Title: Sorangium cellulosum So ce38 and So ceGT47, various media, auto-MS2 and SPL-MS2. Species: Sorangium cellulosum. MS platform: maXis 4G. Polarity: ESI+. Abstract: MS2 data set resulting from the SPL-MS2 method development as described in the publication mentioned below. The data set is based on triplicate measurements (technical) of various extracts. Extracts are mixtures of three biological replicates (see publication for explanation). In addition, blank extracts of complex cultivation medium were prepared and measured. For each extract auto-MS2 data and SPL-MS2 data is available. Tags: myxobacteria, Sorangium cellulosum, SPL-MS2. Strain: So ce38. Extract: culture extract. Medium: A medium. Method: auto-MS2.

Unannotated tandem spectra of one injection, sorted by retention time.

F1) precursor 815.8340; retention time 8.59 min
161.081 = 146 / 171.138 = 583 / 172.141 = 77 / 189.150 = 203 / 209.081 = 105 / 217.108 = 59 / 239.092 = 182 / 245.103 = 173 / 253.108 = 432 / 254.112 = 91 / 257.101 = 242 / 271.118 = 999 / 272.121 = 157 / 281.176 = 90 / 289.127 = 352 / 290.132 = 60 / 307.139 = 314 / 321.155 = 495 / 322.158 = 125 / 349.222 = 147 / 417.175 = 65 / 431.190 = 67

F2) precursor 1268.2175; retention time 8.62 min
161.118 = 45 / 245.103 = 76 / 253.107 = 137 / 257.102 = 53 / 271.117 = 450 / 272.119 = 58 / 289.128 = 123 / 303.144 = 43 / 307.138 = 157 / 308.143 = 51 / 321.154 = 999 / 321.191 = 306 / 322.157 = 170 / 322.194 = 57 / 381.155 = 41 / 399.163 = 52 / 417.173 = 45 / 431.191 = 128 / 432.194 = 42 / 449.200 = 41 / 467.212 = 117 / 481.226 = 62

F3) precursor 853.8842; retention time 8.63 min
210.088 = 111 / 258.124 = 130 / 403.167 = 72 / 433.221 = 112 / 474.199 = 81 / 491.227 = 67 / 503.234 = 69 / 521.237 = 70 / 539.250 = 67 / 560.248 = 112 / 578.260 = 280 / 579.263 = 120 / 596.269 = 137 / 649.296 = 91 / 667.310 = 73 / 683.277 = 72 / 706.319 = 74 / 817.367 = 95 / 818.370 = 80 / 835.376 = 999 / 836.376 = 429 / 837.387 = 121

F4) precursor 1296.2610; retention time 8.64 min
171.138 = 136 / 189.149 = 106 / 239.091 = 59 / 253.108 = 99 / 257.102 = 56 / 271.118 = 410 / 272.121 = 43 / 281.175 = 71 / 289.128 = 150 / 303.143 = 73 / 307.138 = 233 / 321.154 = 999 / 322.157 = 174 / 335.207 = 38 / 349.221 = 356 / 350.225 = 72 / 399.162 = 37 / 431.190 = 144 / 432.194 = 42 / 467.210 = 128 / 481.226 = 59 / 509.294 = 70

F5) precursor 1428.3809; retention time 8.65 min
171.139 = 70 / 189.148 = 73 / 253.108 = 94 / 257.103 = 75 / 271.117 = 308 / 281.174 = 69 / 289.128 = 106 / 307.139 = 233 / 321.154 = 999 / 322.157 = 184 / 335.205 = 64 / 349.222 = 433 / 350.225 = 88 / 431.191 = 135 / 439.180 = 213 / 453.195 = 76 / 467.212 = 198 / 481.227 = 132 / 495.278 = 75 / 509.295 = 100 / 599.253 = 75 / 627.285 = 80

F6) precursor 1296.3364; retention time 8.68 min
171.139 = 146 / 189.149 = 115 / 245.102 = 74 / 253.107 = 160 / 257.103 = 87 / 271.118 = 349 / 272.120 = 79 / 281.173 = 101 / 285.132 = 74 / 289.129 = 192 / 307.139 = 293 / 321.154 = 999 / 322.158 = 183 / 335.206 = 80 / 349.221 = 421 / 350.226 = 107 / 365.216 = 197 / 417.174 = 73 / 431.191 = 182 / 467.212 = 165 / 481.228 = 112 / 1151.572 = 67

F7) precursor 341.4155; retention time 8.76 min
182.097 = 39 / 200.071 = 44 / 202.087 = 36 / 214.087 = 31 / 217.098 = 103 / 231.113 = 67 / 242.119 = 81 / 254.119 = 24 / 264.175 = 157 / 265.179 = 58 / 266.190 = 38 / 267.197 = 50 / 268.131 = 76 / 268.206 = 234 / 269.210 = 52 / 282.186 = 83 / 283.187 = 36 / 295.215 = 38 / 306.184 = 56 / 309.171 = 31 / 324.195 = 999 / 325.198 = 223

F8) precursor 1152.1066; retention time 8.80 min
161.081 = 91 / 171.138 = 352 / 189.150 = 231 / 245.103 = 82 / 253.107 = 276 / 257.102 = 166 / 269.102 = 151 / 271.118 = 735 / 272.121 = 85 / 281.174 = 114 / 287.113 = 196 / 289.128 = 201 / 307.139 = 441 / 321.155 = 999 / 322.158 = 192 / 323.133 = 105 / 337.150 = 627 / 338.152 = 110 / 349.221 = 367 / 431.190 = 166 / 447.185 = 145 / 467.210 = 110

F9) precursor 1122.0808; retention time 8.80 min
171.138 = 237 / 189.148 = 201 / 239.092 = 266 / 253.107 = 499 / 254.110 = 105 / 257.102 = 293 / 271.118 = 999 / 272.121 = 136 / 289.128 = 290 / 293.123 = 165 / 307.139 = 694 / 308.141 = 121 / 321.154 = 549 / 322.157 = 90 / 335.206 = 137 / 349.221 = 379 / 381.154 = 100 / 399.164 = 93 / 417.174 = 174 / 431.189 = 178 / 453.195 = 230 / 467.210 = 137

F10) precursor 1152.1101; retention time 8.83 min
161.081 = 139 / 171.138 = 396 / 189.149 = 220 / 253.107 = 388 / 257.101 = 164 / 271.118 = 999 / 281.175 = 153 / 287.112 = 248 / 289.128 = 287 / 303.144 = 109 / 307.138 = 617 / 308.144 = 114 / 321.154 = 928 / 322.157 = 154 / 335.206 = 138 / 337.149 = 804 / 338.152 = 134 / 349.221 = 470 / 350.225 = 170 / 399.163 = 113 / 431.189 = 135 / 467.211 = 136

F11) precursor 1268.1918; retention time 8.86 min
171.138 = 109 / 189.149 = 92 / 243.086 = 54 / 253.107 = 115 / 257.102 = 101 / 271.118 = 393 / 272.121 = 49 / 275.113 = 61 / 289.128 = 129 / 293.123 = 58 / 307.139 = 221 / 321.155 = 999 / 322.158 = 155 / 335.206 = 52 / 349.222 = 332 / 350.225 = 54 / 403.159 = 46 / 431.191 = 108 / 439.181 = 233 / 467.212 = 105 / 481.227 = 58 / 509.295 = 46

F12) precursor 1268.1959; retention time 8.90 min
171.138 = 113 / 189.149 = 118 / 243.086 = 53 / 253.107 = 120 / 257.102 = 81 / 271.118 = 363 / 272.121 = 51 / 275.113 = 54 / 281.175 = 53 / 289.128 = 125 / 293.123 = 60 / 307.139 = 242 / 321.155 = 999 / 322.158 = 158 / 349.222 = 312 / 350.225 = 69 / 403.160 = 49 / 431.191 = 94 / 439.181 = 220 / 440.183 = 56 / 467.212 = 105 / 481.227 = 52

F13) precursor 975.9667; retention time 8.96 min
161.081 = 146 / 171.139 = 341 / 189.149 = 183 / 227.092 = 90 / 239.091 = 90 / 245.102 = 101 / 253.107 = 329 / 257.102 = 214 / 271.118 = 666 / 272.121 = 100 / 281.174 = 92 / 289.128 = 288 / 290.131 = 69 / 307.138 = 283 / 308.143 = 80 / 321.154 = 999 / 322.158 = 106 / 335.205 = 73 / 349.222 = 246 / 399.165 = 66 / 431.191 = 101 / 815.428 = 70

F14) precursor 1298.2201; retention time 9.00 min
161.081 = 39 / 171.138 = 97 / 189.149 = 90 / 253.106 = 42 / 257.103 = 45 / 271.117 = 125 / 275.112 = 71 / 281.174 = 42 / 293.123 = 79 / 303.144 = 36 / 321.154 = 999 / 322.157 = 163 / 337.149 = 496 / 338.152 = 61 / 349.222 = 311 / 350.224 = 59 / 453.196 = 73 / 481.225 = 62 / 497.222 = 139 / 509.295 = 37 / 1165.589 = 44 / 1166.590 = 36

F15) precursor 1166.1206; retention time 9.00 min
159.066 = 50 / 161.081 = 86 / 171.139 = 315 / 189.150 = 215 / 251.092 = 43 / 253.105 = 87 / 269.102 = 66 / 271.116 = 143 / 281.173 = 99 / 303.146 = 80 / 321.154 = 999 / 322.157 = 163 / 323.162 = 56 / 331.208 = 44 / 337.150 = 547 / 338.152 = 111 / 349.221 = 499 / 350.225 = 105 / 429.173 = 70 / 461.201 = 49 / 497.223 = 89 / 658.303 = 42

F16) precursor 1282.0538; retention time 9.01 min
171.138 = 136 / 189.148 = 140 / 239.091 = 105 / 245.101 = 113 / 253.107 = 368 / 257.102 = 150 / 271.118 = 761 / 272.118 = 110 / 289.128 = 209 / 307.138 = 501 / 321.154 = 999 / 322.157 = 150 / 335.206 = 138 / 349.222 = 471 / 350.224 = 96 / 399.165 = 151 / 417.174 = 141 / 431.191 = 162 / 449.199 = 95 / 453.195 = 125 / 467.211 = 230 / 481.227 = 97

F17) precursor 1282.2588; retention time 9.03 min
171.139 = 121 / 189.149 = 117 / 239.091 = 152 / 253.107 = 202 / 257.102 = 260 / 271.118 = 533 / 272.121 = 115 / 281.173 = 104 / 289.126 = 182 / 307.139 = 364 / 308.142 = 90 / 321.154 = 999 / 322.157 = 243 / 349.221 = 354 / 350.223 = 105 / 381.155 = 90 / 413.183 = 93 / 431.190 = 232 / 453.196 = 191 / 467.213 = 159 / 495.283 = 106 / 613.267 = 94

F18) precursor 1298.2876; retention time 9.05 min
161.081 = 122 / 171.138 = 146 / 239.091 = 89 / 253.108 = 103 / 257.103 = 98 / 269.100 = 100 / 271.118 = 292 / 275.113 = 158 / 293.123 = 193 / 309.118 = 92 / 321.154 = 999 / 322.159 = 228 / 337.148 = 651 / 338.153 = 139 / 349.223 = 271 / 350.225 = 83 / 431.191 = 81 / 453.193 = 217 / 469.191 = 83 / 497.223 = 115 / 498.225 = 77 / 657.293 = 92

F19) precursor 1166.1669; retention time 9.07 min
161.080 = 89 / 171.138 = 148 / 189.149 = 140 / 253.106 = 162 / 269.100 = 121 / 271.118 = 219 / 272.118 = 75 / 281.174 = 115 / 287.116 = 69 / 289.128 = 98 / 303.141 = 99 / 321.155 = 999 / 322.158 = 117 / 337.149 = 474 / 338.153 = 99 / 349.222 = 364 / 447.184 = 88 / 497.223 = 85 / 669.366 = 78 / 1122.553 = 62 / 1135.572 = 82 / 1136.584 = 104

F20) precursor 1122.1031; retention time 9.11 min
171.138 = 338 / 172.141 = 54 / 189.149 = 200 / 239.092 = 92 / 245.102 = 96 / 253.107 = 226 / 257.103 = 138 / 271.118 = 575 / 272.121 = 90 / 281.174 = 122 / 289.128 = 256 / 290.130 = 79 / 307.138 = 596 / 308.144 = 86 / 321.154 = 999 / 322.157 = 191 / 335.205 = 60 / 349.221 = 308 / 350.228 = 84 / 431.190 = 119 / 432.194 = 64 / 467.211 = 119

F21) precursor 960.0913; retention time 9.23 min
163.061 = 70 / 203.179 = 81 / 217.195 = 68 / 219.175 = 50 / 221.189 = 60 / 233.191 = 47 / 247.205 = 55 / 321.082 = 96 / 339.092 = 57 / 383.329 = 71 / 405.351 = 107 / 406.354 = 64 / 423.362 = 990 / 424.365 = 350 / 425.367 = 64 / 441.372 = 999 / 442.375 = 323 / 443.379 = 58 / 581.383 = 50 / 599.393 = 222 / 600.397 = 88 / 617.404 = 60

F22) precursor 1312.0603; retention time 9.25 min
171.139 = 114 / 189.148 = 117 / 253.107 = 219 / 271.118 = 403 / 272.121 = 95 / 287.111 = 90 / 289.128 = 153 / 307.138 = 488 / 308.142 = 108 / 321.154 = 999 / 322.157 = 125 / 337.149 = 573 / 338.152 = 125 / 349.221 = 332 / 350.224 = 106 / 429.179 = 90 / 431.190 = 169 / 447.186 = 158 / 449.199 = 90 / 467.210 = 268 / 483.208 = 120 / 497.221 = 106

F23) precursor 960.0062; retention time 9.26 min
163.060 = 108 / 203.180 = 66 / 207.174 = 54 / 217.195 = 82 / 219.174 = 49 / 221.191 = 64 / 233.190 = 60 / 247.207 = 77 / 315.268 = 52 / 321.082 = 76 / 339.092 = 65 / 383.331 = 74 / 405.351 = 130 / 423.362 = 872 / 424.364 = 325 / 425.368 = 60 / 441.372 = 999 / 442.375 = 346 / 443.377 = 69 / 455.351 = 82 / 599.394 = 245 / 600.396 = 72

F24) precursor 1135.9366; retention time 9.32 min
161.081 = 56 / 171.138 = 268 / 189.149 = 167 / 239.092 = 51 / 245.103 = 51 / 253.107 = 171 / 257.102 = 62 / 271.118 = 506 / 272.121 = 62 / 281.175 = 78 / 289.128 = 190 / 303.143 = 56 / 307.139 = 238 / 308.142 = 43 / 321.155 = 999 / 322.158 = 155 / 335.205 = 45 / 349.222 = 338 / 350.225 = 71 / 399.163 = 37 / 431.190 = 109 / 467.211 = 88

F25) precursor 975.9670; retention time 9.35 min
161.082 = 69 / 171.138 = 308 / 189.149 = 102 / 245.102 = 133 / 253.107 = 211 / 257.102 = 53 / 271.118 = 579 / 272.121 = 97 / 281.176 = 71 / 289.129 = 109 / 290.134 = 60 / 303.146 = 60 / 307.138 = 293 / 321.155 = 999 / 322.159 = 156 / 349.222 = 290 / 350.224 = 89 / 417.172 = 55 / 431.191 = 139 / 449.201 = 63 / 467.212 = 82 / 481.227 = 79

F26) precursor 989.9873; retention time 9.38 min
161.081 = 49 / 171.139 = 368 / 172.142 = 64 / 189.149 = 139 / 215.090 = 38 / 217.107 = 74 / 239.089 = 34 / 253.107 = 95 / 259.120 = 41 / 271.117 = 298 / 281.174 = 122 / 285.132 = 58 / 289.129 = 80 / 290.129 = 35 / 303.144 = 77 / 321.154 = 999 / 322.157 = 250 / 323.155 = 35 / 349.222 = 282 / 350.228 = 55 / 431.192 = 47 / 481.227 = 38

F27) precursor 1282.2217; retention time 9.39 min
171.139 = 187 / 189.149 = 85 / 253.107 = 53 / 257.102 = 68 / 271.117 = 192 / 275.113 = 108 / 281.176 = 42 / 289.127 = 52 / 293.123 = 87 / 303.144 = 43 / 307.139 = 49 / 321.155 = 999 / 322.157 = 152 / 349.222 = 361 / 350.226 = 88 / 417.173 = 42 / 431.188 = 53 / 453.196 = 87 / 467.209 = 46 / 481.227 = 63 / 509.292 = 72 / 641.299 = 38

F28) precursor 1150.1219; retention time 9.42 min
171.138 = 202 / 189.150 = 108 / 271.118 = 220 / 272.121 = 58 / 281.174 = 81 / 289.127 = 52 / 303.143 = 43 / 305.086 = 51 / 321.154 = 999 / 322.158 = 145 / 349.222 = 293 / 350.226 = 84 / 423.362 = 375 / 424.364 = 183 / 431.193 = 47 / 441.373 = 509 / 442.375 = 190 / 481.230 = 41 / 581.383 = 49 / 599.393 = 147 / 600.397 = 41 / 797.466 = 53

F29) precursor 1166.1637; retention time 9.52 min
161.082 = 44 / 171.139 = 327 / 189.149 = 235 / 269.104 = 69 / 271.117 = 205 / 272.123 = 52 / 281.174 = 92 / 289.128 = 57 / 301.128 = 61 / 321.154 = 999 / 322.157 = 206 / 323.164 = 43 / 337.149 = 588 / 338.154 = 74 / 339.153 = 60 / 349.221 = 398 / 350.225 = 128 / 429.173 = 44 / 481.227 = 71 / 497.222 = 73 / 943.527 = 79 / 944.534 = 81

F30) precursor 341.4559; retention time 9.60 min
156.082 = 85 / 158.060 = 153 / 172.077 = 69 / 182.095 = 65 / 194.097 = 44 / 196.112 = 117 / 200.071 = 195 / 201.073 = 54 / 202.086 = 75 / 208.112 = 52 / 214.086 = 43 / 217.097 = 177 / 222.091 = 46 / 240.103 = 52 / 242.119 = 46 / 264.173 = 66 / 266.189 = 50 / 268.206 = 151 / 280.207 = 60 / 282.186 = 80 / 324.196 = 999 / 325.199 = 252

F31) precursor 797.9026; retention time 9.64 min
159.030 = 57 / 163.060 = 65 / 203.180 = 114 / 217.196 = 97 / 219.175 = 59 / 221.191 = 59 / 229.195 = 57 / 233.191 = 84 / 247.206 = 71 / 315.267 = 50 / 383.329 = 69 / 405.352 = 98 / 406.355 = 53 / 423.362 = 999 / 424.365 = 370 / 425.368 = 63 / 441.372 = 936 / 442.376 = 315 / 443.377 = 54 / 599.394 = 147 / 600.395 = 85 / 617.405 = 48

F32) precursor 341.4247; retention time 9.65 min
156.080 = 73 / 158.060 = 106 / 170.097 = 96 / 172.077 = 61 / 182.097 = 108 / 196.111 = 141 / 198.093 = 61 / 200.070 = 194 / 202.087 = 105 / 210.127 = 51 / 214.086 = 63 / 217.098 = 164 / 222.089 = 51 / 240.103 = 59 / 264.172 = 78 / 268.206 = 142 / 269.208 = 48 / 282.184 = 233 / 283.188 = 49 / 306.185 = 109 / 324.195 = 999 / 325.199 = 342

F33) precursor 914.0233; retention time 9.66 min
203.179 = 64 / 217.195 = 58 / 219.174 = 42 / 221.190 = 58 / 225.076 = 45 / 233.190 = 56 / 243.086 = 35 / 247.206 = 59 / 279.107 = 57 / 305.087 = 48 / 315.267 = 38 / 383.329 = 62 / 405.351 = 88 / 423.362 = 865 / 424.365 = 314 / 425.368 = 42 / 441.372 = 999 / 442.375 = 327 / 443.378 = 55 / 581.382 = 36 / 599.393 = 154 / 600.396 = 63

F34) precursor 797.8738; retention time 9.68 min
163.061 = 46 / 201.164 = 52 / 203.180 = 111 / 207.175 = 53 / 215.180 = 47 / 217.195 = 72 / 219.175 = 40 / 221.190 = 95 / 229.195 = 51 / 233.190 = 69 / 247.206 = 65 / 315.267 = 66 / 383.330 = 78 / 405.350 = 133 / 423.361 = 999 / 424.364 = 360 / 441.372 = 901 / 442.375 = 298 / 443.379 = 43 / 581.383 = 69 / 599.393 = 175 / 600.396 = 60

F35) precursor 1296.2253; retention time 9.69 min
171.138 = 118 / 189.149 = 108 / 245.102 = 31 / 253.107 = 118 / 257.102 = 35 / 271.118 = 337 / 272.121 = 63 / 281.175 = 62 / 289.128 = 102 / 303.143 = 51 / 307.138 = 200 / 321.155 = 999 / 322.158 = 146 / 335.206 = 46 / 349.222 = 369 / 350.225 = 85 / 431.190 = 104 / 467.211 = 114 / 468.215 = 32 / 481.226 = 51 / 509.294 = 46 / 627.285 = 36

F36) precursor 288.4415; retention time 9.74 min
288.290 = 999

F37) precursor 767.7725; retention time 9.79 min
177.163 = 51 / 189.164 = 60 / 203.180 = 160 / 207.174 = 73 / 215.181 = 64 / 217.195 = 107 / 219.175 = 120 / 221.189 = 114 / 233.189 = 130 / 247.206 = 80 / 315.267 = 68 / 383.330 = 72 / 405.350 = 175 / 411.360 = 63 / 423.361 = 999 / 424.364 = 341 / 425.368 = 77 / 441.372 = 976 / 442.375 = 373 / 581.383 = 50 / 599.392 = 157 / 600.396 = 58

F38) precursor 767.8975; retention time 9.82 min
189.165 = 85 / 203.179 = 173 / 207.174 = 101 / 215.179 = 77 / 217.194 = 93 / 219.175 = 68 / 221.191 = 120 / 233.190 = 90 / 243.210 = 57 / 247.207 = 85 / 261.221 = 57 / 315.267 = 60 / 329.283 = 67 / 383.329 = 78 / 405.352 = 138 / 406.355 = 57 / 423.361 = 999 / 424.365 = 365 / 441.371 = 886 / 442.376 = 421 / 443.378 = 77 / 599.391 = 155

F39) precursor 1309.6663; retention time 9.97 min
171.139 = 125 / 189.149 = 106 / 271.117 = 228 / 281.174 = 98 / 285.131 = 66 / 303.146 = 58 / 321.154 = 999 / 322.158 = 314 / 349.221 = 373 / 350.226 = 98 / 481.225 = 71 / 482.234 = 50 / 509.294 = 76 / 641.296 = 84 / 669.374 = 46

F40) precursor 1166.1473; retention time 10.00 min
161.080 = 62 / 171.138 = 310 / 189.148 = 165 / 199.168 = 63 / 253.106 = 100 / 269.101 = 141 / 271.118 = 358 / 272.122 = 65 / 303.143 = 116 / 321.154 = 999 / 322.157 = 160 / 323.159 = 83 / 337.149 = 660 / 338.151 = 137 / 349.222 = 405 / 350.225 = 60 / 429.175 = 102 / 430.174 = 63 / 447.187 = 107 / 481.229 = 72 / 497.221 = 101 / 1072.021 = 56

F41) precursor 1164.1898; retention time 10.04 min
161.082 = 68 / 199.170 = 594 / 200.173 = 112 / 217.180 = 336 / 239.093 = 64 / 245.102 = 67 / 253.107 = 185 / 257.101 = 71 / 271.118 = 484 / 272.120 = 102 / 289.127 = 178 / 307.139 = 259 / 309.206 = 73 / 321.155 = 999 / 322.156 = 152 / 363.236 = 100 / 377.252 = 198 / 378.254 = 74 / 413.178 = 87 / 431.192 = 139 / 449.201 = 70 / 467.211 = 96

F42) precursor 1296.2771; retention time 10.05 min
199.170 = 209 / 217.180 = 248 / 243.086 = 58 / 253.107 = 100 / 257.102 = 79 / 271.118 = 389 / 272.121 = 67 / 275.112 = 57 / 289.128 = 124 / 293.123 = 107 / 307.139 = 249 / 309.205 = 57 / 321.155 = 999 / 322.158 = 200 / 363.237 = 64 / 377.252 = 315 / 431.190 = 108 / 439.180 = 222 / 440.184 = 64 / 467.211 = 99 / 481.226 = 86 / 599.252 = 62

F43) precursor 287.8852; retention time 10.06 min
270.279 = 999 / 271.282 = 355

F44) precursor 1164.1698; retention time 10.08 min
161.082 = 65 / 199.170 = 554 / 200.172 = 81 / 217.180 = 489 / 218.184 = 61 / 239.092 = 98 / 253.107 = 210 / 257.099 = 89 / 271.118 = 634 / 272.119 = 78 / 289.128 = 249 / 303.142 = 123 / 307.139 = 280 / 309.206 = 117 / 321.154 = 999 / 322.157 = 215 / 377.252 = 234 / 378.254 = 104 / 431.190 = 198 / 432.195 = 63 / 467.211 = 113 / 481.222 = 64

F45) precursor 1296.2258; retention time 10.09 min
199.169 = 312 / 217.180 = 243 / 239.093 = 77 / 245.103 = 88 / 253.107 = 151 / 257.103 = 103 / 271.118 = 354 / 289.128 = 203 / 293.123 = 78 / 307.139 = 439 / 308.139 = 92 / 321.154 = 999 / 322.158 = 169 / 363.234 = 117 / 377.252 = 287 / 381.153 = 73 / 403.159 = 96 / 417.174 = 71 / 431.190 = 123 / 439.180 = 219 / 453.197 = 80 / 467.212 = 135

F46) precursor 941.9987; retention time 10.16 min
203.179 = 38 / 215.180 = 37 / 219.174 = 55 / 231.175 = 28 / 245.190 = 87 / 273.221 = 33 / 287.077 = 29 / 305.087 = 50 / 313.252 = 30 / 327.269 = 28 / 381.314 = 64 / 409.345 = 44 / 421.345 = 445 / 422.348 = 131 / 423.354 = 31 / 439.357 = 999 / 440.359 = 353 / 441.361 = 32 / 457.367 = 29 / 597.376 = 98 / 598.384 = 35 / 829.443 = 32

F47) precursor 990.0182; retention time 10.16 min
161.083 = 49 / 171.138 = 439 / 172.142 = 43 / 189.149 = 218 / 190.152 = 35 / 217.108 = 66 / 227.088 = 31 / 253.107 = 53 / 271.118 = 277 / 272.120 = 44 / 281.175 = 122 / 285.133 = 51 / 289.128 = 86 / 303.144 = 67 / 313.204 = 30 / 321.154 = 999 / 322.158 = 198 / 323.160 = 47 / 349.222 = 276 / 350.224 = 56 / 439.356 = 77 / 440.361 = 32

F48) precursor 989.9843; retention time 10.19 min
153.128 = 41 / 161.082 = 40 / 171.138 = 423 / 172.142 = 48 / 189.076 = 57 / 189.148 = 123 / 190.151 = 41 / 217.108 = 47 / 245.108 = 41 / 253.107 = 91 / 271.118 = 236 / 272.119 = 44 / 281.174 = 95 / 289.127 = 86 / 303.143 = 103 / 321.154 = 999 / 322.157 = 207 / 349.221 = 321 / 350.226 = 58 / 669.359 = 42 / 829.439 = 53 / 941.506 = 48

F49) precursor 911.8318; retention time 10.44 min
219.173 = 55 / 225.076 = 65 / 245.190 = 97 / 273.059 = 49 / 273.221 = 45 / 279.106 = 69 / 305.082 = 57 / 381.313 = 97 / 382.314 = 48 / 409.344 = 56 / 410.351 = 66 / 421.345 = 578 / 422.348 = 159 / 439.356 = 999 / 440.359 = 380 / 441.366 = 58 / 457.364 = 99 / 556.354 = 45 / 597.378 = 168 / 615.385 = 45 / 616.892 = 45 / 635.413 = 70

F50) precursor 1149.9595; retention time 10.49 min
161.081 = 43 / 171.138 = 242 / 172.141 = 37 / 189.149 = 147 / 253.107 = 38 / 271.118 = 196 / 272.122 = 33 / 281.175 = 94 / 285.135 = 38 / 289.128 = 43 / 303.144 = 55 / 321.154 = 999 / 322.157 = 171 / 323.160 = 36 / 331.209 = 22 / 349.222 = 284 / 350.226 = 75 / 351.228 = 22 / 413.178 = 25 / 431.192 = 24 / 481.228 = 38 / 509.293 = 36

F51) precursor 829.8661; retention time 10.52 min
161.082 = 95 / 171.138 = 498 / 189.150 = 139 / 271.118 = 165 / 272.121 = 54 / 281.175 = 105 / 285.133 = 62 / 289.128 = 52 / 303.145 = 75 / 321.154 = 999 / 322.157 = 238 / 349.222 = 250 / 350.221 = 77 / 413.183 = 64

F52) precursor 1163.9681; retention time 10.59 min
161.080 = 95 / 199.169 = 769 / 200.174 = 86 / 217.180 = 430 / 253.107 = 197 / 257.103 = 103 / 271.118 = 542 / 272.121 = 143 / 285.133 = 59 / 289.128 = 202 / 307.138 = 338 / 308.140 = 64 / 309.205 = 85 / 321.154 = 999 / 322.158 = 223 / 363.236 = 74 / 377.253 = 303 / 378.252 = 96 / 431.189 = 137 / 432.194 = 66 / 467.211 = 139 / 481.227 = 61

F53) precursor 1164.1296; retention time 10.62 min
161.081 = 78 / 199.170 = 543 / 200.173 = 67 / 217.180 = 375 / 218.183 = 82 / 239.091 = 55 / 245.102 = 53 / 253.107 = 158 / 257.102 = 62 / 271.118 = 503 / 272.121 = 89 / 289.129 = 206 / 303.143 = 61 / 307.138 = 339 / 309.204 = 98 / 321.154 = 999 / 322.157 = 177 / 377.252 = 263 / 378.255 = 85 / 431.190 = 90 / 467.210 = 85 / 481.228 = 53

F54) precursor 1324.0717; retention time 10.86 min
199.170 = 299 / 200.174 = 50 / 217.180 = 328 / 218.183 = 69 / 239.092 = 46 / 245.104 = 53 / 253.109 = 104 / 271.117 = 266 / 289.129 = 124 / 303.144 = 73 / 307.139 = 234 / 309.206 = 54 / 321.154 = 999 / 322.158 = 149 / 363.239 = 50 / 377.253 = 301 / 431.190 = 92 / 467.213 = 144 / 468.215 = 50 / 481.226 = 106 / 537.327 = 52 / 627.282 = 50

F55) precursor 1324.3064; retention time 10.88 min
199.169 = 271 / 217.180 = 365 / 218.183 = 80 / 253.107 = 147 / 271.118 = 343 / 272.121 = 65 / 289.128 = 154 / 303.144 = 72 / 307.139 = 167 / 321.155 = 999 / 322.157 = 187 / 363.238 = 55 / 377.252 = 333 / 378.255 = 103 / 399.164 = 54 / 413.180 = 57 / 431.188 = 84 / 449.200 = 64 / 463.211 = 57 / 467.210 = 130 / 481.227 = 93 / 627.284 = 67

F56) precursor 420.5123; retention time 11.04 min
147.119 = 63 / 175.148 = 199 / 176.151 = 71 / 189.165 = 39 / 195.136 = 37 / 285.219 = 52 / 303.232 = 999 / 304.236 = 254 / 320.258 = 58

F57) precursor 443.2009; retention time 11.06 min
325.215 = 999 / 342.239 = 705

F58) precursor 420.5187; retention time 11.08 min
175.149 = 228 / 176.151 = 70 / 177.125 = 53 / 189.165 = 61 / 243.172 = 85 / 285.221 = 59 / 303.232 = 999 / 304.236 = 258 / 320.255 = 136 / 321.264 = 62

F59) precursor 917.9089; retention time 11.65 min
319.223 = 13 / 448.306 = 114 / 449.309 = 31 / 450.316 = 15 / 468.270 = 46 / 469.275 = 19 / 470.287 = 999 / 471.290 = 252 / 472.293 = 57 / 550.844 = 14 / 861.961 = 17

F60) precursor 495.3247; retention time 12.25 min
169.101 = 163 / 171.118 = 205 / 181.102 = 143 / 183.117 = 223 / 185.133 = 150 / 193.102 = 213 / 195.117 = 289 / 197.132 = 227 / 207.117 = 247 / 209.133 = 242 / 221.132 = 232 / 223.148 = 182 / 233.132 = 261 / 235.148 = 272 / 245.133 = 198 / 247.149 = 246 / 249.163 = 231 / 259.147 = 152 / 261.164 = 186 / 263.178 = 200 / 381.257 = 140 / 495.324 = 999

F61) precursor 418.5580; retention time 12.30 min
147.118 = 106 / 156.104 = 83 / 161.134 = 36 / 173.134 = 37 / 175.149 = 133 / 176.151 = 37 / 181.123 = 42 / 187.148 = 43 / 189.166 = 46 / 193.121 = 37 / 219.139 = 34 / 247.170 = 34 / 253.196 = 43 / 263.203 = 33 / 271.208 = 27 / 289.217 = 999 / 290.220 = 256 / 291.219 = 45

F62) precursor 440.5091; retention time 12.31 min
284.161 = 189 / 311.198 = 999 / 312.202 = 235 / 326.206 = 192

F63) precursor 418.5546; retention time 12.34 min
147.118 = 62 / 156.102 = 79 / 171.117 = 29 / 173.132 = 65 / 175.149 = 90 / 176.152 = 30 / 187.148 = 27 / 189.166 = 52 / 213.163 = 23 / 247.169 = 45 / 249.185 = 31 / 263.200 = 36 / 289.216 = 999 / 290.219 = 237
